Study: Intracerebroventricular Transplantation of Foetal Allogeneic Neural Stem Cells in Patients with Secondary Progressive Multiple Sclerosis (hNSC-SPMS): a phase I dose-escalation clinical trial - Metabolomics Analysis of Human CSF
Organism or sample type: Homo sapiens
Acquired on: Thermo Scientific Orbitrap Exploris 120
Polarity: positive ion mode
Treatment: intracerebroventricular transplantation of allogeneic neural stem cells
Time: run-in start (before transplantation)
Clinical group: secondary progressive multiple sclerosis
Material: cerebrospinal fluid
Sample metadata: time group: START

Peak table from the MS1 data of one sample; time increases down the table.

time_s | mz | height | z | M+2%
182 | 792.2276 | 8.1e4 | 1 | 62
183 | 369.2976 | 7.1e5 | 1 | -
183 | 455.3345 | 2.0e5 | 1 | -
183 | 633.4553 | 1.2e5 | 1 | -
183 | 83.0605 | 4.7e5 | - | -
183 | 87.0918 | 1.6e5 | - | -
183 | 163.0979 | 8.1e4 | - | -
183 | 793.0866 | 6.5e4 | 1 | 64
183 | 153.1135 | 6.0e4 | - | -
183 | 179.0927 | 5.4e4 | - | -
183 | 657.1118 | 8.1e5 | 1 | 33
183 | 114.0735 | 6.6e5 | 1 | 5
183 | 523.0976 | 5.8e5 | 1 | 23
183 | 725.0993 | 4.4e5 | 1 | 38
183 | 579.1059 | 1.4e5 | 1 | 25
183 | 639.1017 | 1.4e5 | 1 | 43
183 | 613.1480 | 1.4e5 | - | -
183 | 861.0739 | 1.2e5 | 1 | 42
183 | 546.1139 | 9.4e4 | 1 | -
183 | 618.1535 | 9.4e4 | 1 | 43
183 | 475.0036 | 9.0e4 | 1 | -
183 | 563.0747 | 7.4e4 | - | -
183 | 567.0614 | 7.2e4 | 1 | -
183 | 507.0663 | 6.0e4 | 1 | -
184 | 711.1281 | 2.7e5 | 1 | 39
184 | 589.4292 | 1.8e5 | 1 | -
184 | 929.0616 | 6.1e4 | 1 | -
184 | 375.0635 | 4.9e4 | 2 | -
184 | 840.1578 | 1.5e5 | - | -
184 | 764.1599 | 1.4e5 | 1 | 41
184 | 841.1580 | 1.3e5 | - | -
184 | 685.1874 | 1.1e5 | 1 | 42
184 | 573.1473 | 9.2e4 | 1 | 29
184 | 769.1151 | 8.6e4 | 1 | 48
184 | 706.1726 | 7.9e4 | - | -
184 | 374.3030 | 6.6e4 | - | -
184 | 584.4737 | 5.5e4 | - | -
184 | 671.2207 | 5.0e4 | - | -
184 | 644.1902 | 8.7e5 | 1 | 33
184 | 775.1568 | 1.0e5 | 1 | -
184 | 672.2215 | 6.3e4 | 1 | -
185 | 83.0605 | 1.1e5 | - | -
185 | 540.4474 | 8.5e4 | 1 | -
185 | 545.4028 | 1.8e5 | 1 | -
185 | 859.2058 | 5.9e4 | - | -
185 | 905.0801 | 5.4e4 | 1 | 66
186 | 364.3422 | 8.1e4 | 1 | -
186 | 619.0985 | 6.6e5 | 1 | 32
186 | 501.3765 | 2.5e5 | 1 | -
186 | 614.1431 | 2.5e5 | 1 | 32
186 | 496.4211 | 6.8e4 | - | -
186 | 690.1412 | 6.6e4 | 1 | 32
186 | 794.2070 | 4.1e5 | 1 | 61
186 | 745.1544 | 3.3e5 | 1 | 53
186 | 634.8765 | 2.8e5 | - | -
186 | 695.0966 | 1.9e5 | 1 | 38
186 | 835.1239 | 1.7e5 | 1 | 56
186 | 838.8386 | 1.4e5 | 1 | -
186 | 182.9851 | 1.3e5 | - | -
186 | 727.1437 | 1.3e5 | 1 | 46
186 | 762.1809 | 1.1e5 | 1 | 55
186 | 218.9197 | 1.0e5 | - | -
186 | 154.9902 | 8.5e4 | - | -
186 | 743.1751 | 6.0e4 | 1 | 36
186 | 294.9390 | 6.8e5 | - | -
186 | 783.1674 | 5.2e5 | 1 | 49
186 | 216.9227 | 3.0e5 | - | -
186 | 387.1326 | 2.8e5 | 1 | 18
186 | 174.1277 | 1.3e5 | 1 | -
186 | 270.9777 | 1.3e5 | - | -
186 | 779.2124 | 1.0e5 | 1 | 33
186 | 705.4765 | 9.4e4 | 1 | -
186 | 363.9298 | 9.0e4 | - | -
186 | 369.1220 | 8.5e4 | - | -
186 | 692.8352 | 8.0e4 | - | -
186 | 325.2713 | 6.1e4 | - | -
186 | 171.1492 | 5.8e4 | - | -
186 | 422.8821 | 5.2e4 | - | -
186 | 822.2390 | 4.9e4 | 1 | 37
187 | 124.0870 | 4.3e5 | - | -
187 | 457.3502 | 3.2e5 | 1 | -
187 | 308.2948 | 3.1e5 | 1 | -
187 | 101.0711 | 1.3e5 | - | -
187 | 87.0918 | 2.1e5 | - | -
187 | 597.1168 | 5.8e4 | - | -
187 | 503.1223 | 2.6e5 | 1 | -
187 | 98.5122 | 1.9e5 | - | -
187 | 515.1025 | 1.6e5 | 1 | 26
187 | 778.2119 | 1.3e5 | - | -
187 | 567.1158 | 1.2e5 | 1 | -
187 | 498.1667 | 1.1e5 | - | -
187 | 449.1135 | 7.2e4 | - | -
187 | 522.2044 | 7.1e4 | - | -
187 | 74.0964 | 9.1e5 | 1 | -
187 | 80.0496 | 8.0e5 | - | -
187 | 845.1134 | 6.8e5 | 1 | 59
187 | 110.0202 | 5.3e5 | - | -
187 | 413.3238 | 5.0e5 | 1 | -
187 | 840.1577 | 3.9e5 | 1 | 62
187 | 209.1536 | 3.8e5 | 1 | -
187 | 395.3632 | 3.5e5 | 1 | -
187 | 244.1907 | 3.2e5 | 1 | -
187 | 212.2009 | 2.9e5 | 1 | -
187 | 208.1696 | 2.8e5 | - | -
187 | 198.1852 | 2.4e5 | - | -
187 | 399.3945 | 2.3e5 | 1 | -
187 | 661.4503 | 2.1e5 | 1 | -
187 | 444.3062 | 2.0e5 | 1 | -
187 | 191.1430 | 2.0e5 | - | -
187 | 250.1777 | 1.7e5 | - | -
187 | 130.1591 | 1.7e5 | - | -
187 | 173.1324 | 1.7e5 | - | -
187 | 476.2962 | 1.3e5 | 1 | -
187 | 729.6486 | 1.3e5 | - | -
187 | 135.0029 | 1.2e5 | - | -
187 | 237.0801 | 1.2e5 | - | -
187 | 209.1773 | 1.1e5 | - | -
187 | 392.2927 | 1.1e5 | - | -
187 | 730.6521 | 9.6e4 | - | -
187 | 431.3844 | 9.4e4 | - | -
187 | 266.1727 | 8.7e4 | - | -
187 | 723.3609 | 8.6e4 | 1 | -
187 | 221.1750 | 8.0e4 | - | -
187 | 112.0181 | 7.7e4 | - | -
187 | 656.4950 | 7.4e4 | - | -
187 | 163.1481 | 7.0e4 | - | -
187 | 362.3029 | 6.8e4 | - | -
187 | 100.1123 | 6.6e4 | - | -
187 | 648.2684 | 6.1e4 | - | -
187 | 100.0759 | 5.6e4 | - | -
187 | 424.2826 | 5.0e4 | - | -
187 | 805.1210 | 4.9e4 | 1 | -
188 | 429.0888 | 2.7e5 | 1 | 22
188 | 761.6383 | 8.9e4 | - | -
188 | 580.2815 | 7.6e4 | - | -
188 | 868.1901 | 5.9e4 | 1 | 46
188 | 319.2997 | 5.9e4 | - | -
188 | 447.0997 | 4.2e5 | 1 | 17
188 | 469.0814 | 1.1e5 | 1 | -
188 | 523.3219 | 7.2e4 | - | -
188 | 537.0693 | 5.4e4 | - | -
188 | 69.0446 | 1.5e5 | - | -
188 | 404.3499 | 5.9e4 | - | -
188 | 617.4239 | 4.1e5 | 1 | 7
188 | 612.4686 | 1.5e5 | 1 | -
188 | 111.0918 | 1.1e5 | - | -
188 | 871.2023 | 7.1e4 | - | -
188 | 125.0711 | 4.9e4 | - | -
189 | 113.0711 | 6.5e5 | - | -
189 | 124.0870 | 5.7e5 | - | -
189 | 83.0605 | 5.0e5 | - | -
189 | 369.2976 | 3.9e5 | 1 | -
189 | 87.0918 | 1.9e5 | - | -
189 | 101.0712 | 1.0e5 | - | -
189 | 163.0978 | 9.6e4 | - | -
189 | 859.1647 | 4.0e5 | 1 | 60
189 | 568.4421 | 1.9e5 | 1 | -
189 | 703.4552 | 9.6e4 | 1 | -
189 | 854.2093 | 8.3e4 | - | -
189 | 787.0894 | 7.5e4 | 1 | 44
189 | 872.2029 | 5.5e4 | 1 | -
190 | 573.3977 | 8.4e5 | 1 | 6
190 | 709.1486 | 4.0e5 | 1 | 39
190 | 587.4133 | 9.6e4 | 1 | -
190 | 857.1854 | 9.5e4 | 1 | 33
190 | 489.3218 | 5.8e4 | 2 | -
190 | 723.1645 | 5.6e4 | 1 | 41
190 | 704.1929 | 5.3e4 | 1 | -
190 | 697.0943 | 5.0e4 | - | -
190 | 709.1679 | 2.4e5 | 1 | -
190 | 354.8947 | 5.0e4 | - | -
190 | 524.4160 | 2.3e5 | 1 | -
190 | 557.1525 | 1.3e5 | 1 | -
190 | 325.2714 | 6.3e4 | - | -
190 | 581.1144 | 5.2e4 | 1 | 27
190 | 905.0801 | 4.9e4 | - | -
190 | 521.2036 | 9.0e5 | 1 | 15
190 | 552.1972 | 2.3e5 | 1 | -
190 | 543.3871 | 1.6e5 | 1 | -
190 | 467.3086 | 9.3e4 | 2 | -
191 | 480.3897 | 1.2e5 | 1 | -
191 | 763.0840 | 1.1e5 | 1 | 47
191 | 402.3344 | 9.2e4 | 1 | -
191 | 464.8308 | 5.9e4 | 2 | -
191 | 614.1431 | 3.1e5 | 1 | 31
191 | 83.0605 | 2.2e5 | - | -
191 | 597.1167 | 1.0e5 | 1 | 35
191 | 198.1852 | 7.4e4 | - | -
191 | 228.1958 | 8.9e5 | 1 | -
191 | 244.1907 | 5.5e5 | 1 | -
191 | 226.1802 | 5.4e5 | 1 | -
191 | 499.3609 | 2.2e5 | 1 | -
191 | 250.1778 | 1.7e5 | 1 | -
191 | 209.1536 | 1.6e5 | - | -
191 | 488.8727 | 1.1e5 | - | -
191 | 208.1696 | 1.0e5 | - | -
191 | 476.2960 | 8.7e4 | - | -
191 | 221.1750 | 7.8e4 | - | -
191 | 362.3030 | 7.5e4 | - | -
191 | 173.1325 | 6.6e4 | - | -
